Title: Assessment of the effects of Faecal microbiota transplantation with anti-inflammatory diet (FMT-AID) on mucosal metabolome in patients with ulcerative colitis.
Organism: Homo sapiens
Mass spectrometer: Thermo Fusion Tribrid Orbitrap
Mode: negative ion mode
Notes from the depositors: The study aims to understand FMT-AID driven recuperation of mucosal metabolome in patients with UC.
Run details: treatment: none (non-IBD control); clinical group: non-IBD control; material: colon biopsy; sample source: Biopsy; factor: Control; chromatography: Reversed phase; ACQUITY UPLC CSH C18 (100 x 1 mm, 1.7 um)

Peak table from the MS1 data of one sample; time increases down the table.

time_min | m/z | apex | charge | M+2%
6.60 | 163.8973 | 9.7e4 | - | -
6.60 | 310.9315 | 6.9e4 | - | -
6.60 | 219.9516 | 3.9e4 | - | -
6.60 | 121.9440 | 2.6e4 | - | -
6.60 | 131.9155 | 2.5e4 | - | -
6.60 | 421.8840 | 1.5e4 | - | -
6.60 | 439.8890 | 1.5e4 | - | -
6.63 | 191.9462 | 5.5e4 | - | -
6.63 | 252.0880 | 2.1e4 | - | -
6.63 | 243.1716 | 1.5e4 | - | -
6.63 | 83.9307 | 1.4e4 | - | -
6.63 | 174.9515 | 1.2e4 | - | -
6.66 | 101.9413 | 5.9e4 | - | -
6.66 | 146.9232 | 4.5e4 | - | -
6.66 | 450.0807 | 2.1e4 | - | -
6.66 | 429.1996 | 1.5e4 | - | -
6.66 | 161.9355 | 1.5e4 | - | -
6.66 | 316.1881 | 1.5e4 | - | -
6.68 | 325.5376 | 2.2e4 | - | -
6.68 | 552.7753 | 1.8e4 | - | -
6.68 | 616.3324 | 1.8e4 | - | -
6.68 | 241.1195 | 1.7e4 | - | -
6.68 | 431.2340 | 1.7e4 | - | -
6.68 | 146.9828 | 1.2e4 | - | -
6.71 | 758.8702 | 2.7e5 | 2 | -
6.71 | 129.9363 | 1.8e5 | - | -
6.71 | 769.8612 | 3.8e4 | 2 | -
6.71 | 238.9319 | 3.8e4 | - | -
6.71 | 165.8943 | 2.9e4 | - | -
6.71 | 230.1035 | 2.2e4 | - | -
6.71 | 176.0352 | 1.5e4 | - | -
6.71 | 261.1247 | 1.3e4 | - | -
6.71 | 458.0784 | 1.2e4 | - | -
6.74 | 173.9262 | 2.2e5 | - | -
6.74 | 528.2320 | 2.7e4 | - | -
6.74 | 213.8799 | 2.2e4 | - | -
6.74 | 142.9289 | 1.8e4 | - | -
6.74 | 279.8668 | 1.6e4 | - | -
6.77 | 650.7924 | 2.5e5 | 2 | -
6.77 | 160.9354 | 1.2e5 | - | -
